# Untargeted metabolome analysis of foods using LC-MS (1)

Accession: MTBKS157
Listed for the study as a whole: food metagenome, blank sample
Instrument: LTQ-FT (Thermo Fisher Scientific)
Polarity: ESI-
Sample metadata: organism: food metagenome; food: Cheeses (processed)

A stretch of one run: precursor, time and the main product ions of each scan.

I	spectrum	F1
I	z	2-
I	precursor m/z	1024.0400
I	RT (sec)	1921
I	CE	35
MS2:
Peak: 984.929 / 999
Peak: 973.351 / 118
Peak: 985.666 / 102
Peak: 972.664 / 96
Peak: 994.239 / 55
Peak: 971.981 / 54
Peak: 1876.943 / 49
Peak: 1876.056 / 38
Peak: 1007.348 / 30
Peak: 993.511 / 22
Peak: 976.630 / 13
Peak: 1006.637 / 13
Peak: 937.927 / 12
Peak: 964.397 / 11

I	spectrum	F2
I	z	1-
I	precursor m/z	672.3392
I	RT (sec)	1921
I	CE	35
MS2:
Peak: 415.363 / 999
Peak: 654.372 / 390
Peak: 370.289 / 211
Peak: 557.427 / 142
Peak: 597.337 / 135
Peak: 512.457 / 126
Peak: 513.504 / 114
Peak: 628.443 / 94
Peak: 526.333 / 58
Peak: 622.558 / 42
Peak: 469.293 / 32
Peak: 556.344 / 31
Peak: 553.409 / 29
Peak: 636.433 / 22

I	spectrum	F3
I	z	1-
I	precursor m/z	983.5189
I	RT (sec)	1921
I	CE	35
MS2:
Peak: 685.434 / 999
Peak: 965.472 / 640
Peak: 953.519 / 351
Peak: 852.479 / 289
Peak: 966.514 / 259
Peak: 655.419 / 158
Peak: 554.291 / 142
Peak: 667.430 / 140
Peak: 668.464 / 92
Peak: 853.537 / 87
Peak: 822.511 / 66
Peak: 355.237 / 60
Peak: 935.445 / 45
Peak: 948.510 / 41

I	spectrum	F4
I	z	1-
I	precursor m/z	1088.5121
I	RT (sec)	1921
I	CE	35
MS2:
Peak: 1070.528 / 999
Peak: 1069.885 / 262
Peak: 789.391 / 140
Peak: 1008.653 / 81
Peak: 790.421 / 67
Peak: 1058.534 / 65
Peak: 914.539 / 55
Peak: 1053.649 / 46
Peak: 1057.454 / 46
Peak: 788.394 / 39
Peak: 1052.740 / 38
Peak: 1054.635 / 38
Peak: 1048.527 / 37
Peak: 861.394 / 33

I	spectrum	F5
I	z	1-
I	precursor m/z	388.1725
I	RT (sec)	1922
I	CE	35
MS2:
Peak: 241.123 / 999
Peak: 370.254 / 309
Peak: 352.271 / 195
Peak: 127.901 / 130
Peak: 257.085 / 62
Peak: 239.174 / 51
Peak: 259.096 / 49
Peak: 308.237 / 32
Peak: 197.143 / 12

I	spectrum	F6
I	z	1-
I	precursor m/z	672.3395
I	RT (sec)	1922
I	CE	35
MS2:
Peak: 415.285 / 999
Peak: 654.390 / 365
Peak: 370.330 / 227
Peak: 597.478 / 170
Peak: 557.388 / 116
Peak: 512.485 / 108
Peak: 513.561 / 91
Peak: 628.404 / 73
Peak: 526.379 / 47
Peak: 469.395 / 47
Peak: 553.381 / 45
Peak: 636.432 / 31
Peak: 397.318 / 27
Peak: 556.378 / 27

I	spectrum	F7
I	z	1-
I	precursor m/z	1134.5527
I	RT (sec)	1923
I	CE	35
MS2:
Peak: 886.514 / 999
Peak: 758.453 / 796
Peak: 869.500 / 727
Peak: 630.418 / 289
Peak: 591.388 / 247
Peak: 1116.564 / 189
Peak: 520.477 / 148
Peak: 1023.565 / 122
Peak: 1005.534 / 106
Peak: 868.745 / 93
Peak: 997.567 / 67
Peak: 1006.685 / 52
Peak: 833.507 / 51
Peak: 1033.460 / 44

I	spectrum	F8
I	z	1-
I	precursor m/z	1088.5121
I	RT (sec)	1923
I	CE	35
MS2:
Peak: 1070.478 / 999
Peak: 1069.642 / 280
Peak: 789.459 / 237
Peak: 788.577 / 102
Peak: 1057.597 / 88
Peak: 1053.619 / 85
Peak: 790.466 / 71
Peak: 1008.500 / 67
Peak: 1009.566 / 54
Peak: 914.483 / 50
Peak: 966.425 / 48
Peak: 1052.737 / 48
Peak: 1058.630 / 44
Peak: 755.489 / 39

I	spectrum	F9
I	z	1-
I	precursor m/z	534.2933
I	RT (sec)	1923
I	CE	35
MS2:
Peak: 516.308 / 999
Peak: 369.286 / 187
Peak: 351.359 / 53
Peak: 238.227 / 50
Peak: 472.383 / 41
Peak: 258.293 / 38
Peak: 292.216 / 35
Peak: 515.197 / 31
Peak: 403.333 / 27
Peak: 257.244 / 26
Peak: 275.235 / 24
Peak: 195.106 / 17
Peak: 453.345 / 14
Peak: 454.402 / 10

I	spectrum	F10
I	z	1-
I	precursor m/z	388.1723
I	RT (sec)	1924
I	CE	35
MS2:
Peak: 241.127 / 999
Peak: 370.269 / 274
Peak: 352.216 / 175
Peak: 128.015 / 113
Peak: 239.096 / 64
Peak: 257.109 / 60
Peak: 308.315 / 35
Peak: 259.217 / 24

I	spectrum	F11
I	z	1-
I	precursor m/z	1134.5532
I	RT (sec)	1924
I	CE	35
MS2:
Peak: 886.556 / 999
Peak: 758.448 / 860
Peak: 869.407 / 748
Peak: 630.452 / 268
Peak: 591.477 / 208
Peak: 1116.579 / 160
Peak: 520.466 / 145
Peak: 1023.537 / 102
Peak: 1005.463 / 92
Peak: 997.614 / 70
Peak: 1006.558 / 54
Peak: 1033.467 / 51
Peak: 833.428 / 45
Peak: 988.715 / 42

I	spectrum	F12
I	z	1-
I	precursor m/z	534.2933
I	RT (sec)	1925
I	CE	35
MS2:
Peak: 516.337 / 999
Peak: 369.248 / 179
Peak: 238.160 / 66
Peak: 472.352 / 58
Peak: 258.247 / 42
Peak: 351.236 / 37
Peak: 403.263 / 31
Peak: 257.225 / 27
Peak: 195.071 / 25
Peak: 275.089 / 25
Peak: 292.306 / 18
Peak: 515.250 / 17
Peak: 401.281 / 13
Peak: 256.276 / 12

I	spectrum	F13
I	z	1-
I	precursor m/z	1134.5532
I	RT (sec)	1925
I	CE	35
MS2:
Peak: 886.535 / 999
Peak: 869.401 / 849
Peak: 758.460 / 718
Peak: 887.534 / 379
Peak: 759.544 / 286
Peak: 630.476 / 272
Peak: 870.613 / 253
Peak: 591.380 / 221
Peak: 1116.548 / 145
Peak: 520.455 / 112
Peak: 1005.509 / 96
Peak: 1117.528 / 95
Peak: 1023.598 / 80
Peak: 631.447 / 67

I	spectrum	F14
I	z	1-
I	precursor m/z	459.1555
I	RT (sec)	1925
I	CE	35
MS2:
Peak: 330.195 / 999
Peak: 199.046 / 49
Peak: 259.203 / 32
Peak: 415.337 / 16
Peak: 412.313 / 11

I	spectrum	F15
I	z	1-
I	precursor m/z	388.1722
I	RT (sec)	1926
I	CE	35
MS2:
Peak: 241.109 / 999
Peak: 370.187 / 300
Peak: 352.258 / 160
Peak: 127.943 / 136
Peak: 239.140 / 65
Peak: 257.068 / 63
Peak: 308.196 / 30
Peak: 259.150 / 16

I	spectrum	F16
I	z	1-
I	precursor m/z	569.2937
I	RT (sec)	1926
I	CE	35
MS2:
Peak: 454.337 / 999
Peak: 551.339 / 964
Peak: 436.360 / 342
Peak: 533.347 / 61
Peak: 440.406 / 40
Peak: 552.260 / 37
Peak: 508.418 / 29
Peak: 340.230 / 24
Peak: 418.449 / 20
Peak: 455.539 / 15
Peak: 228.243 / 14
Peak: 210.037 / 12
Peak: 507.364 / 12
Peak: 339.295 / 11

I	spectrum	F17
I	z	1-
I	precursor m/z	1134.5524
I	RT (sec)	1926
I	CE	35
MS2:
Peak: 886.524 / 999
Peak: 758.464 / 777
Peak: 869.468 / 750
Peak: 630.447 / 254
Peak: 591.481 / 230
Peak: 1116.574 / 150
Peak: 520.354 / 132
Peak: 1023.546 / 114
Peak: 1005.444 / 103
Peak: 997.551 / 84
Peak: 1006.646 / 73
Peak: 1033.534 / 63
Peak: 833.468 / 61
Peak: 868.426 / 60

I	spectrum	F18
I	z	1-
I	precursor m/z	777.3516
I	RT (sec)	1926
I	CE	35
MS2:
Peak: 759.506 / 999
Peak: 715.455 / 451
Peak: 733.530 / 347
Peak: 679.218 / 297
Peak: 756.600 / 182
Peak: 755.067 / 170
Peak: 511.081 / 140
Peak: 657.305 / 137
Peak: 742.621 / 137
Peak: 747.504 / 135
Peak: 687.863 / 134
Peak: 533.729 / 131
Peak: 695.295 / 102
Peak: 527.673 / 100

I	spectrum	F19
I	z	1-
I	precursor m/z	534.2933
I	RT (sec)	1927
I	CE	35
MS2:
Peak: 516.313 / 999
Peak: 369.285 / 183
Peak: 238.191 / 52
Peak: 258.203 / 47
Peak: 472.404 / 46
Peak: 351.369 / 41
Peak: 195.039 / 31
Peak: 257.151 / 27
Peak: 275.249 / 26
Peak: 403.300 / 24
Peak: 453.440 / 11
Peak: 401.275 / 11

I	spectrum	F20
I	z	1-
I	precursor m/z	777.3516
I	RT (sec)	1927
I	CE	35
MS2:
Peak: 759.430 / 999
Peak: 758.535 / 805
Peak: 760.483 / 621
Peak: 732.970 / 478
Peak: 733.708 / 433
Peak: 615.167 / 393
Peak: 533.344 / 338
Peak: 715.539 / 338
Peak: 639.427 / 308
Peak: 645.774 / 275
Peak: 604.680 / 270
Peak: 740.022 / 211
Peak: 631.469 / 192
Peak: 657.267 / 188

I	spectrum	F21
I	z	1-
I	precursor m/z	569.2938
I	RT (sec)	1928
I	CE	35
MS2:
Peak: 454.371 / 999
Peak: 551.364 / 950
Peak: 436.359 / 326
Peak: 533.282 / 64
Peak: 552.428 / 43
Peak: 440.435 / 42
Peak: 228.213 / 18
Peak: 418.430 / 18
Peak: 464.438 / 16
Peak: 508.512 / 15
Peak: 340.239 / 14
Peak: 210.252 / 13
Peak: 455.179 / 11

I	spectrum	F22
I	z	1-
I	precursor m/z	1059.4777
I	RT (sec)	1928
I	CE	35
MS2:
Peak: 961.501 / 999
Peak: 718.359 / 367
Peak: 520.311 / 71
Peak: 476.386 / 58
Peak: 943.578 / 55
Peak: 917.496 / 46
Peak: 931.589 / 45
Peak: 674.374 / 44
Peak: 700.353 / 40
Peak: 656.416 / 34
Peak: 666.541 / 21
Peak: 735.472 / 16
Peak: 1041.567 / 16
Peak: 833.515 / 15

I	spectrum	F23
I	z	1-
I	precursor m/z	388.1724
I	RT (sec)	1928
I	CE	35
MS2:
Peak: 241.136 / 999
Peak: 370.230 / 346
Peak: 352.231 / 169
Peak: 127.992 / 120
Peak: 242.170 / 93
Peak: 257.110 / 64
Peak: 239.174 / 51
Peak: 371.190 / 45
Peak: 308.257 / 25
Peak: 353.259 / 24
Peak: 259.257 / 20

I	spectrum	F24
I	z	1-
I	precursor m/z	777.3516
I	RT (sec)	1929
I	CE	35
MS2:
Peak: 760.532 / 999
Peak: 616.549 / 477
Peak: 761.477 / 448
Peak: 718.476 / 359
Peak: 688.479 / 352
Peak: 562.199 / 302
Peak: 486.205 / 285
Peak: 742.368 / 279
Peak: 544.219 / 265
Peak: 604.488 / 254
Peak: 500.459 / 231
Peak: 526.533 / 228
Peak: 729.693 / 228
Peak: 714.588 / 195

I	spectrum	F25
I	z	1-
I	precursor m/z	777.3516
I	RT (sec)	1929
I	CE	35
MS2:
Peak: 759.456 / 999
Peak: 742.311 / 417
Peak: 758.448 / 298
Peak: 733.713 / 289
Peak: 458.294 / 278
Peak: 631.888 / 209
Peak: 740.755 / 170
Peak: 569.429 / 122
Peak: 741.483 / 121
Peak: 733.081 / 93
Peak: 615.395 / 82
Peak: 618.389 / 80
Peak: 673.225 / 74
Peak: 705.428 / 60

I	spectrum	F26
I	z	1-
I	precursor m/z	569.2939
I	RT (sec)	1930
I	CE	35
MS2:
Peak: 454.346 / 999
Peak: 551.322 / 972
Peak: 436.328 / 319
Peak: 533.334 / 58
Peak: 440.354 / 44
Peak: 552.350 / 34
Peak: 418.368 / 25
Peak: 508.451 / 21
Peak: 340.400 / 15
Peak: 228.203 / 15
Peak: 464.440 / 14
Peak: 507.383 / 13
Peak: 339.289 / 13
Peak: 210.195 / 12

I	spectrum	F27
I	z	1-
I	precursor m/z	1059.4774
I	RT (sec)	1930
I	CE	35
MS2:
Peak: 961.533 / 999
Peak: 718.350 / 336
Peak: 476.444 / 69
Peak: 520.288 / 66
Peak: 943.495 / 62
Peak: 931.625 / 50
Peak: 674.401 / 48
Peak: 700.346 / 38
Peak: 917.503 / 32
Peak: 656.444 / 29
Peak: 666.451 / 27
Peak: 1041.535 / 23
Peak: 735.474 / 17
Peak: 649.375 / 11

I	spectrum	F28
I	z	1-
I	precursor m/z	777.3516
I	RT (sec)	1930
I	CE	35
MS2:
Peak: 760.482 / 999
Peak: 389.143 / 667
Peak: 388.179 / 603
Peak: 759.360 / 548
Peak: 562.506 / 225
Peak: 241.153 / 176
Peak: 742.471 / 168
Peak: 729.159 / 161
Peak: 671.055 / 153
Peak: 757.103 / 151
Peak: 649.741 / 139
Peak: 720.511 / 128
Peak: 705.465 / 124
Peak: 688.378 / 92

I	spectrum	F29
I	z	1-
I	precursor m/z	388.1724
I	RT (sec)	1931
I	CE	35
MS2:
Peak: 241.146 / 999
Peak: 370.202 / 368
Peak: 352.213 / 170
Peak: 128.028 / 126
Peak: 242.157 / 125
Peak: 257.171 / 70
Peak: 239.209 / 62
Peak: 371.272 / 60
Peak: 353.297 / 30
Peak: 308.193 / 30
Peak: 259.184 / 14

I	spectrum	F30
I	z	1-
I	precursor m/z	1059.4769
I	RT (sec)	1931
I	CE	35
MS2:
Peak: 961.479 / 999
Peak: 718.327 / 382
Peak: 520.350 / 78
Peak: 943.544 / 60
Peak: 476.380 / 54
Peak: 700.384 / 53
Peak: 931.598 / 49
Peak: 674.433 / 45
Peak: 917.654 / 34
Peak: 656.368 / 29
Peak: 666.514 / 25
Peak: 1041.602 / 20
Peak: 735.463 / 18
Peak: 899.538 / 11
